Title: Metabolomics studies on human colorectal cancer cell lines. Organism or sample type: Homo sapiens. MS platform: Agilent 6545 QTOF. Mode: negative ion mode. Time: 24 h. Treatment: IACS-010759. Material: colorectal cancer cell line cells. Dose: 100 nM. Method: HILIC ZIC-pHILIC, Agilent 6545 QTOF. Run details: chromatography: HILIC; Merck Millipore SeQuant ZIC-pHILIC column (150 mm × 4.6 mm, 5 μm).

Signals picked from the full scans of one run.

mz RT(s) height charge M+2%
129.070 271 1.2e4 - -
237.124 272 9.3e4 1 -
241.144 272 6.2e4 1 -
237.143 272 4.8e4 1 -
236.093 272 3.1e4 - -
241.162 272 2.9e4 - -
289.129 272 2.0e4 1 -
202.126 272 1.9e4 1 -
236.111 272 1.6e4 - -
202.108 273 4.4e4 1 -
211.097 273 1.3e4 1 -
116.907 285 1.2e5 - -
116.921 287 6.1e4 - -
118.904 289 1.2e5 - -
118.918 289 6.2e4 - -
120.914 289 2.0e4 - -
417.096 289 1.5e4 - -
120.901 290 4.2e4 - -
119.036 303 1.9e5 - -
417.096 306 1.5e4 - -
119.050 307 9.6e4 - -
120.040 310 1.4e4 - -
417.096 325 1.6e4 - -
252.015 356 1.9e4 - -
417.096 367 2.1e4 - -
435.084 370 2.3e4 - -
435.105 370 1.2e4 - -
996.011 402 4.6e4 1 -
417.095 413 2.2e4 - -
325.184 415 1.4e4 - -
311.168 423 1.5e4 - -
249.975 423 3.2e5 - -
471.942 424 1.2e4 - -
230.986 425 1.3e4 - -
248.974 426 1.2e7 - -
806.988 426 1.7e4 - -
1170.977 426 1.3e4 - -
417.095 427 2.2e4 - -
249.993 427 1.8e5 - -
1169.975 428 5.8e4 - -
337.926 428 4.4e4 - -
339.923 428 2.1e4 - -
337.904 429 9.1e4 1 46
560.874 429 4.4e4 1 44
388.968 429 1.4e4 - -
353.050 430 2.9e5 1 6
237.124 430 1.6e5 1 -
237.143 430 7.9e4 1 -
354.072 430 3.1e4 - -
127.040 430 1.4e4 - -
190.054 431 6.8e4 1 -
190.070 431 3.5e4 - -
297.170 431 3.1e4 1 -
371.059 431 2.8e4 1 -
121.029 431 2.2e4 - -
188.093 431 1.8e4 - -
121.042 431 1.5e4 - -
303.144 431 1.5e4 - -
297.189 431 1.5e4 - -
371.081 431 1.4e4 - -
178.066 431 1.3e4 - -
341.160 431 1.2e4 1 -
289.129 431 1.2e4 1 -
176.038 431 9.0e4 1 -
176.054 431 4.5e4 - -
178.051 431 2.8e4 1 -
134.047 431 2.5e4 1 -
173.045 431 2.3e4 - -
99.009 431 1.5e4 - -
186.113 431 1.5e4 - -
134.060 431 1.4e4 - -
189.076 431 1.2e4 - -
129.055 431 1.2e4 - -
191.082 462 1.9e4 1 -
168.066 472 1.4e4 - -
435.106 487 1.3e4 - -
417.096 504 2.0e4 - -
252.015 505 1.7e4 - -
435.084 511 2.7e4 - -
435.105 515 1.4e4 - -
417.096 516 2.0e4 - -
187.061 523 1.9e4 - -
435.106 524 1.4e4 - -
435.106 546 1.4e4 - -
146.082 561 2.4e4 1 -
146.096 561 1.2e4 - -
218.103 561 8.1e5 1 1
218.120 561 3.1e5 - -
438.217 561 2.1e4 1 -
322.077 562 4.4e4 1 -
322.098 562 2.5e4 - -
400.055 562 1.4e4 1 -
281.099 563 5.3e4 - -
61.998 563 2.9e4 - -
281.119 563 2.5e4 1 -
437.214 563 1.0e5 - -
437.237 563 5.3e4 - -
445.201 563 1.7e4 1 -
219.125 564 3.2e4 - -
88.040 565 1.9e4 - -
61.989 565 5.4e4 - -
435.106 566 1.3e4 - -
86.000 569 1.9e4 - -
128.021 570 2.4e4 - -
164.002 578 1.3e4 - -
302.065 580 4.9e4 1 35
302.085 580 2.4e4 - -
82.955 582 3.4e5 - -
82.966 584 1.8e5 - -
84.962 584 6.2e4 - -
84.951 584 1.2e5 - -
1003.956 586 1.3e4 - -
166.018 602 1.2e4 - -
181.050 610 3.6e4 1 -
181.066 612 1.8e4 - -
190.072 615 1.4e4 - -
160.061 644 3.9e4 - -
160.077 649 2.1e4 - -
89.036 658 1.0e5 1 -
164.071 659 2.4e5 - -
89.025 659 2.1e5 1 -
164.087 659 1.2e5 1 -
187.042 659 2.2e5 1 2
187.057 659 1.2e5 - -
186.045 659 5.6e4 - -
186.062 659 2.7e4 - -
115.021 659 1.9e4 - -
351.132 661 2.4e4 1 -
270.975 661 1.6e4 - -
351.154 661 1.3e4 - -
165.075 663 2.6e4 - -
338.036 663 1.2e4 - -
146.045 667 2.8e4 - -
146.061 667 1.3e4 - -
417.096 670 1.7e4 - -
128.021 695 1.4e4 - -
217.083 705 5.3e4 1 -
217.100 705 2.7e4 - -
131.091 707 1.5e4 - -
136.121 708 1.6e4 - -
130.087 709 2.1e5 - -
130.100 709 1.0e5 - -
136.107 711 3.5e4 - -
111.020 711 2.0e4 - -
129.052 713 2.6e4 - -
128.035 714 1.2e6 1 1
279.059 714 2.3e4 - -
155.010 714 1.7e4 - -
150.017 715 1.2e4 1 -
187.042 715 1.2e4 - -
60.993 720 1.2e4 - -
302.000 724 3.2e4 1 -
302.020 724 1.5e4 - -
126.919 728 1.3e4 - -
126.905 733 2.6e4 - -
187.072 740 2.6e4 1 -
187.089 740 1.3e4 - -
417.096 741 1.6e4 - -
130.100 745 1.1e5 - -
192.049 745 1.4e4 1 -
128.021 745 1.3e4 - -
192.033 747 2.8e4 1 -
130.087 749 2.2e5 1 1
98.025 750 2.1e4 - -
116.035 751 4.1e4 1 -
74.025 751 3.3e4 - -
147.064 751 1.5e4 - -
116.048 752 2.0e4 - -
84.045 752 1.6e4 - -
146.046 753 6.8e5 1 -
146.061 753 2.5e5 - -
74.035 753 1.6e4 - -
320.010 761 1.3e4 - -
322.010 771 1.5e4 - -
148.044 772 9.3e4 - -
148.059 772 4.5e4 - -
417.096 778 1.6e4 - -
157.065 780 1.8e4 - -
171.066 781 2.0e5 1 -
171.081 781 1.0e5 1 -
127.076 781 3.4e4 - -
203.100 782 2.9e4 - -
127.091 782 1.6e4 - -
203.082 782 5.6e4 - -
157.050 783 4.0e4 1 -
157.025 790 2.1e4 - -
151.026 792 3.4e4 - -
192.049 793 1.3e4 - -
192.033 795 2.8e4 - -
151.041 797 1.8e4 - -
417.096 831 1.4e4 - -
116.072 844 1.5e5 1 1
116.085 844 7.7e4 1 -
122.085 844 2.4e4 - -
122.098 847 1.3e4 - -
417.096 853 1.5e4 - -
251.101 862 1.5e4 - -
114.070 864 1.2e5 1 -
114.056 865 2.3e5 1 -
287.052 875 4.6e4 1 -
